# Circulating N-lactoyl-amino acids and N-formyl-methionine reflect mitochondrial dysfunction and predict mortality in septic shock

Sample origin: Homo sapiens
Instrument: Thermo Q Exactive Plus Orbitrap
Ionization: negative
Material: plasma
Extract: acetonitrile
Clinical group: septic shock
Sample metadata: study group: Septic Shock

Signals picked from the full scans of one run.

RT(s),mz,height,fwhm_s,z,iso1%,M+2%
232,220.971,3.6e5,10,-,-,-
232,160.936,3.1e5,4,-,-,-
232,201.027,3.0e5,10,-,-,-
232,231.045,2.3e5,4,-,-,-
232,179.038,2.2e5,10,-,-,-
232,201.008,2.2e5,5,-,-,-
232,115.015,2.0e5,13,-,-,-
232,377.957,1.8e5,4,-,-,-
232,214.997,1.8e5,14,-,-,-
232,294.993,1.6e5,11,-,-,-
232,222.968,1.2e5,10,-,-,-
232,371.105,1.1e5,9,-,-,-
232,219.037,1.1e5,10,-,-,-
232,166.984,9.5e4,8,-,-,-
232,275.036,8.8e4,6,-,-,-
233,159.103,1.2e6,5,-,-,-
233,135.895,1.1e6,7,-,-,-
233,96.970,9.2e5,17,-,-,-
233,116.929,7.6e5,15,-,-,-
233,344.055,5.7e5,5,-,-,-
233,332.154,5.7e5,5,-,-,-
233,152.884,5.6e5,12,-,-,-
233,172.019,5.4e5,10,-,-,-
233,132.900,5.1e5,7,-,-,-
233,296.063,4.8e5,6,-,-,-
233,343.067,4.6e5,5,-,-,-
233,509.275,4.2e5,6,1,30,-
233,537.234,4.1e5,5,-,-,-
233,213.017,4.1e5,8,-,-,-
233,137.892,3.9e5,7,-,-,-
233,159.024,3.6e5,10,-,-,-
233,98.967,3.2e5,18,-,-,-
233,259.076,2.9e5,5,-,-,-
233,379.044,2.3e5,4,-,-,-
233,329.088,2.1e5,5,-,-,-
233,154.881,2.1e5,11,-,-,-
233,267.124,1.9e5,5,-,-,-
233,326.760,1.5e5,7,-,-,-
233,627.375,1.4e5,4,-,-,-
233,272.795,1.3e5,7,-,-,-
233,261.001,1.3e5,7,-,-,-
233,354.164,1.1e5,10,-,-,-
233,825.839,1.1e5,6,-,-,-
233,276.978,1.1e5,12,-,-,-
233,153.869,1.1e5,7,-,-,-
233,389.137,1.1e5,9,-,-,-
233,155.866,8.9e4,7,-,-,-
233,168.858,7.3e4,7,-,-,-
233,166.861,5.7e4,9,-,-,-
234,150.887,5.5e5,12,-,-,-
234,268.801,5.0e5,11,-,-,-
234,197.808,4.0e5,15,-,-,-
234,263.095,3.6e5,4,-,-,-
234,266.804,2.7e5,10,-,-,-
234,251.129,2.2e5,6,-,-,-
234,298.166,2.1e5,5,-,-,-
234,212.839,2.0e5,10,-,-,-
234,295.121,1.9e5,6,-,-,-
234,561.247,1.9e5,5,-,-,-
234,284.775,1.4e5,11,-,-,-
234,169.834,1.4e5,15,-,-,-
234,303.066,9.9e4,5,-,-,-
234,285.207,9.8e4,5,-,-,-
234,282.778,7.0e4,9,-,-,-
235,225.063,1.2e6,6,1,8,-
235,87.045,1.0e6,6,-,-,-
235,525.271,1.0e6,6,1,28,-
235,231.064,6.6e5,5,-,-,-
235,210.842,3.4e5,12,-,-,-
235,195.811,3.2e5,15,-,-,-
235,270.798,3.0e5,11,-,-,-
235,208.845,2.6e5,11,-,-,-
235,124.002,2.6e5,16,-,-,-
235,233.103,2.2e5,6,-,-,-
235,233.061,2.1e5,6,-,-,-
235,220.065,2.1e5,4,-,-,-
235,199.805,1.8e5,18,-,-,-
235,227.129,1.5e5,5,-,-,-
235,366.036,1.3e5,4,-,-,-
235,286.772,1.2e5,7,-,-,-
235,328.757,1.2e5,7,-,-,-
235,167.837,1.1e5,13,-,-,-
235,324.762,7.1e4,6,-,-,-
235,226.816,6.8e4,10,-,-,-
235,386.716,6.6e4,5,-,-,-
235,342.734,6.3e4,6,-,-,-
235,113.036,6.2e4,14,-,-,-
237,173.039,3.6e5,6,-,-,-
237,229.145,3.2e5,5,-,-,-
237,325.081,3.2e5,8,-,-,-
237,195.087,2.9e5,8,-,-,-
237,321.064,2.5e5,6,-,-,-
237,272.099,2.0e5,4,-,-,-
237,207.008,1.9e5,5,-,-,-
237,261.088,1.7e5,8,-,-,-
237,327.065,1.5e5,10,-,-,-
237,258.098,1.0e5,4,-,-,-
237,243.099,8.2e4,5,-,-,-
237,332.916,7.3e4,6,-,-,-
237,242.985,6.0e4,8,-,-,-
237,161.082,6.0e4,5,-,-,-
238,160.062,7.8e5,6,-,-,-
238,279.099,2.7e5,6,-,-,-
238,184.062,1.8e5,6,-,-,-
238,325.050,1.2e5,10,-,-,-
238,140.913,1.1e5,11,-,-,-
238,330.138,1.1e5,9,-,-,-
238,368.117,8.9e4,5,-,-,-
238,142.910,8.2e4,10,-,-,-
238,186.978,8.1e4,7,-,-,-
238,83.050,7.4e4,5,-,-,-
238,365.090,6.4e4,5,-,-,-
238,170.057,5.9e4,6,-,-,-
238,156.968,5.8e4,6,-,-,-
238,248.979,5.7e4,5,-,-,-
239,172.098,1.1e6,6,-,-,-
239,143.035,3.6e5,5,-,-,-
239,236.056,2.4e5,9,-,-,-
239,326.089,1.7e5,6,-,-,-
239,181.124,9.7e4,5,-,-,-
239,228.028,6.6e4,7,-,-,-
239,118.970,5.4e4,6,-,-,-
239,401.145,4.9e4,5,-,-,-
240,131.071,1.2e6,5,1,6,-
240,232.976,3.6e5,7,-,-,-
240,116.972,1.6e5,25,-,-,-
240,281.105,1.0e5,7,-,-,-
240,74.962,9.0e4,7,-,-,-
240,159.066,5.7e4,9,-,-,-
240,132.921,4.6e4,6,-,-,-
242,230.997,3.8e5,6,-,-,-
242,119.017,1.8e5,23,-,-,-
242,119.947,1.5e5,11,-,-,-
242,225.008,1.4e5,5,-,-,-
242,685.927,1.3e5,6,-,-,-
242,223.039,1.1e5,7,-,-,-
242,613.906,8.2e4,6,-,-,-
242,230.089,7.6e4,5,-,-,-
242,245.114,6.5e4,9,-,-,-
242,111.009,4.9e4,10,-,-,-
243,83.025,1.1e6,37,1,4,-
243,261.041,1.1e6,6,-,-,-
243,273.107,8.2e5,5,2,25,-
243,240.074,7.2e5,5,1,7,-
243,285.086,2.9e5,5,-,-,-
243,156.991,2.7e5,15,-,-,-
243,319.000,2.1e5,5,-,-,-
243,182.032,2.1e5,7,-,-,-
243,187.072,1.9e5,5,-,-,-
243,354.083,1.9e5,7,-,-,-
243,209.013,1.9e5,5,-,-,-
243,127.001,9.2e4,15,-,-,-
243,106.041,7.7e4,11,-,-,-
243,401.071,7.0e4,5,-,-,-
243,228.064,6.0e4,5,-,-,-
243,312.908,4.6e4,6,-,-,-
244,121.030,9.4e5,5,-,-,-
244,443.156,6.0e5,8,1,22,-
244,263.081,3.6e5,5,-,-,-
244,239.059,3.4e5,6,-,-,-
244,116.051,3.3e5,6,-,-,-
244,263.038,3.2e5,5,-,-,-
244,282.989,2.0e5,7,-,-,-
244,274.051,1.9e5,5,-,-,-
244,206.961,1.9e5,5,-,-,-
244,265.077,1.6e5,4,-,-,-
244,271.155,1.3e5,6,-,-,-
244,175.098,8.1e4,5,-,-,-
244,465.138,6.6e4,6,-,-,-
245,227.023,5.7e5,7,-,-,-
245,259.013,5.6e5,9,-,-,-
245,271.051,5.6e5,6,-,-,-
245,246.075,3.0e5,10,-,-,-
245,220.065,3.0e5,3,-,-,-
245,283.119,2.3e5,5,-,-,-
246,181.019,1.0e6,5,-,-,-
246,288.986,9.8e5,6,-,-,-
246,314.994,9.6e5,6,-,-,-
246,147.030,9.2e5,6,-,-,-
246,277.074,9.1e5,5,-,-,-
246,293.012,7.2e5,5,-,-,-
246,171.027,7.1e5,6,-,-,-
246,270.975,5.4e5,6,-,-,-
246,89.017,4.6e5,12,-,-,-
246,182.027,3.9e5,6,-,-,-
246,316.990,3.7e5,5,-,-,-
246,279.017,3.5e5,8,-,-,-
246,280.083,3.5e5,7,-,-,-
246,235.045,3.2e5,5,-,-,-
246,276.085,1.8e5,9,-,-,-
246,226.039,1.8e5,3,-,-,-
246,276.077,1.6e5,5,-,-,-
246,153.042,1.4e5,5,-,-,-
246,158.003,1.4e5,8,-,-,-
246,347.111,1.4e5,5,-,-,-
246,272.099,1.3e5,8,-,-,-
247,204.048,1.3e6,8,-,-,-
247,217.030,1.1e6,6,-,-,-
247,343.067,8.3e5,6,-,-,-
247,291.996,7.6e5,6,-,-,-
247,185.076,6.4e5,5,-,-,-
247,275.113,5.4e5,6,-,-,-
247,165.069,4.9e5,7,-,-,-
247,89.484,4.9e5,7,-,-,-
247,74.024,4.8e5,6,-,-,-
247,227.032,4.3e5,5,-,-,-
247,174.037,4.0e5,7,-,-,-
247,126.905,3.6e5,8,-,-,-
247,202.072,3.2e5,8,-,-,-
247,273.986,3.0e5,8,-,-,-
247,287.990,2.5e5,8,-,-,-
247,199.038,2.5e5,8,-,-,-
247,283.030,2.4e5,8,-,-,-
247,223.082,2.3e5,9,-,-,-
247,72.009,1.9e5,10,-,-,-
249,71.014,9.8e5,7,-,-,-
249,279.099,9.7e5,6,-,-,-
249,314.100,6.8e5,7,-,-,-
249,118.031,6.0e5,7,-,-,-
249,328.151,6.0e5,7,-,-,-
249,93.039,5.1e5,7,-,-,-
249,88.568,4.7e5,10,-,-,-
249,364.128,4.2e5,5,-,-,-
249,324.097,4.0e5,8,-,-,-
249,114.024,3.8e5,10,-,-,-
249,160.061,3.8e5,6,-,-,-
249,723.883,3.4e5,6,-,-,-
249,207.058,3.0e5,7,-,-,-
249,627.375,2.9e5,8,-,-,-
249,144.045,2.9e5,7,-,-,-
249,781.812,2.9e5,7,-,-,-
249,91.555,2.8e5,9,-,-,-
249,164.002,1.9e5,8,-,-,-
250,196.082,1.2e6,5,-,-,-
250,218.064,8.4e5,6,-,-,-
250,160.040,6.8e5,8,-,-,-
250,102.472,5.2e5,5,-,-,-
250,103.613,5.1e5,5,-,-,-
250,391.028,4.4e5,5,-,-,-
250,222.030,4.3e5,8,-,-,-
250,683.911,3.0e5,6,-,-,-
250,146.061,2.3e5,9,-,-,-
250,130.051,2.1e5,12,-,-,-
250,273.075,2.1e5,10,-,-,-
250,224.027,1.7e5,8,-,-,-
250,326.094,1.7e5,6,-,-,-
250,164.142,1.7e5,10,-,-,-
250,117.034,1.6e5,9,-,-,-
250,290.101,1.4e5,5,-,-,-
250,143.108,1.1e5,44,-,-,-
251,185.043,1.3e6,8,-,-,-
251,88.997,9.5e5,12,-,-,-
251,274.093,3.0e5,3,-,-,-
251,146.983,1.7e5,8,-,-,-
251,271.626,1.6e5,7,-,-,-
252,154.062,9.3e5,6,-,-,-
252,282.068,8.1e5,5,-,-,-
252,221.006,2.9e5,8,-,-,-
252,177.034,2.8e5,6,-,-,-
252,157.087,1.8e5,8,-,-,-
253,103.006,5.9e5,8,-,-,-
253,833.805,3.9e5,3,-,-,-
253,92.006,3.2e5,6,-,-,-
253,288.120,2.3e5,10,-,-,-
253,383.192,1.7e5,3,-,-,-
253,249.061,1.4e5,7,-,-,-
253,302.054,9.5e4,8,-,-,-
253,233.103,7.9e4,6,-,-,-
254,190.072,5.1e5,6,-,-,-
254,131.084,4.9e5,7,-,-,-
254,99.009,4.6e5,6,-,-,-
254,116.072,4.1e5,6,-,-,-
254,174.017,4.0e5,5,-,-,-
254,212.090,3.7e5,6,-,-,-
254,167.013,2.0e5,5,-,-,-
254,103.614,1.5e5,5,-,-,-
254,159.077,1.4e5,5,-,-,-
254,173.057,6.7e4,8,-,-,-
254,171.103,6.3e4,24,-,-,-
256,86.207,5.4e5,7,-,-,-
256,158.082,3.9e5,10,-,-,-
256,940.926,3.6e5,6,-,-,-
256,296.073,3.3e5,7,-,-,-
256,553.229,1.7e5,6,-,-,-
256,186.077,1.6e5,5,-,-,-
256,115.076,1.4e5,42,-,-,-
256,339.166,1.2e5,6,-,-,-
256,309.100,1.2e5,7,-,-,-
256,223.098,1.1e5,7,-,-,-
256,281.249,1.0e5,43,-,-,-
257,868.888,6.7e5,6,1,18,-
257,186.052,5.6e5,3,-,-,-
257,182.049,5.3e5,5,-,-,-
257,958.903,3.2e5,5,-,-,-
257,857.850,3.0e5,18,-,-,-
257,295.140,2.4e5,5,-,-,-
257,259.155,1.9e5,6,-,-,-
257,967.873,1.3e5,15,-,-,-
257,326.120,1.2e5,3,-,-,-
257,302.110,1.0e5,7,-,-,-
258,906.904,6.9e5,5,-,-,-
258,91.051,6.1e5,6,-,-,-
258,92.877,5.9e5,7,-,-,-
258,818.853,5.5e5,5,1,18,-
258,86.320,4.8e5,5,-,-,-
258,269.140,4.4e5,6,1,21,-
258,90.206,3.7e5,8,-,-,-
258,304.122,3.4e5,7,-,-,-
258,210.088,2.2e5,5,-,-,-
258,821.852,1.9e5,7,-,-,-
258,283.264,1.5e5,51,-,-,-
258,860.865,1.5e5,6,-,-,-
258,115.051,1.4e5,6,-,-,-
258,92.876,1.4e5,7,-,-,-
258,93.097,1.2e5,5,-,-,-
258,188.093,1.2e5,8,-,-,-
258,125.035,1.2e5,9,-,-,-
258,92.989,1.1e5,5,-,-,-
258,193.964,9.9e4,6,-,-,-
258,90.427,9.8e4,8,-,-,-
258,134.054,9.2e4,6,-,-,-
258,166.984,7.7e4,8,-,-,-
258,90.317,7.6e4,5,-,-,-
258,217.108,5.0e4,6,-,-,-
258,177.023,4.7e4,27,-,-,-
259,216.088,8.8e5,5,-,-,-
259,379.034,8.2e5,6,-,-,-
259,153.030,6.7e5,6,-,-,-
259,165.077,5.0e5,11,-,-,-
259,271.155,4.5e5,6,-,-,-
259,253.108,2.9e5,6,-,-,-
259,144.030,2.4e5,3,-,-,-
259,353.120,1.9e5,5,-,-,-
259,103.015,1.7e5,5,-,-,-
259,363.105,1.3e5,3,-,-,-
259,159.030,1.1e5,5,-,-,-
259,574.092,9.5e4,14,-,-,-
259,353.161,8.3e4,3,-,-,-
260,362.084,7.2e5,5,-,-,-
260,294.113,4.4e5,8,2,45,-
260,251.114,4.4e5,5,-,-,-
260,257.140,3.5e5,5,-,-,-
260,235.039,2.1e5,5,-,-,-
260,227.129,1.4e5,15,-,-,-
260,372.076,1.1e5,5,-,-,-
260,410.060,1.1e5,5,-,-,-
260,306.058,8.2e4,7,-,-,-
260,129.092,6.6e4,45,-,-,-
260,171.139,5.7e4,42,-,-,-
260,487.132,4.7e4,5,-,-,-
261,101.061,1.0e6,6,-,-,-
261,131.046,3.2e5,6,-,-,-
261,212.002,3.2e5,7,-,-,-
261,174.077,2.9e5,5,-,-,-
261,527.213,2.5e5,8,1,31,-
261,907.902,2.2e5,8,-,-,-
261,124.023,1.6e5,7,-,-,-
261,168.012,1.5e5,5,-,-,-
261,394.029,8.1e4,6,-,-,-
261,97.005,7.2e4,5,-,-,-
261,96.021,6.8e4,9,-,-,-
261,184.013,6.7e4,11,-,-,-
261,412.039,5.6e4,9,-,-,-
261,148.070,4.9e4,6,-,-,-
263,959.870,9.5e5,9,1,27,5
263,312.109,6.6e5,5,-,-,-
263,254.080,2.6e5,5,-,-,-
263,539.250,1.6e5,11,-,-,-
263,140.010,1.5e5,12,-,-,-
263,210.044,1.0e5,5,-,-,-
263,231.099,9.3e4,5,-,-,-
263,139.026,9.0e4,7,-,-,-
263,92.975,8.4e4,48,-,-,-
263,88.049,6.5e4,12,-,-,-
263,132.038,5.6e4,12,-,-,-
263,119.048,5.4e4,11,-,-,-
264,146.046,1.1e6,5,-,-,-
264,154.062,7.2e5,7,1,8,-
264,613.359,5.2e5,6,1,37,-
264,318.996,2.3e5,6,-,-,-
264,200.104,1.3e5,9,-,-,-
264,165.005,1.2e5,9,-,-,-
264,922.899,1.0e5,5,-,-,-
264,917.870,7.2e4,6,-,-,-
264,493.302,6.9e4,7,-,-,-
264,112.999,6.7e4,18,-,-,-
264,222.012,5.7e4,5,-,-,-
264,429.177,4.9e4,8,-,-,-
265,261.029,7.8e5,6,-,-,-
265,247.063,6.7e5,5,-,-,-
265,895.889,5.8e5,7,1,27,-
265,217.052,3.2e5,7,-,-,-
265,223.009,2.3e5,6,-,-,-
265,246.067,1.9e5,5,-,-,-
265,231.068,1.8e5,7,-,-,-
265,220.063,1.7e5,6,-,-,-
265,364.136,1.3e5,5,-,-,-
265,925.900,1.3e5,6,-,-,-
265,203.056,1.2e5,7,-,-,-
265,216.056,1.1e5,6,-,-,-
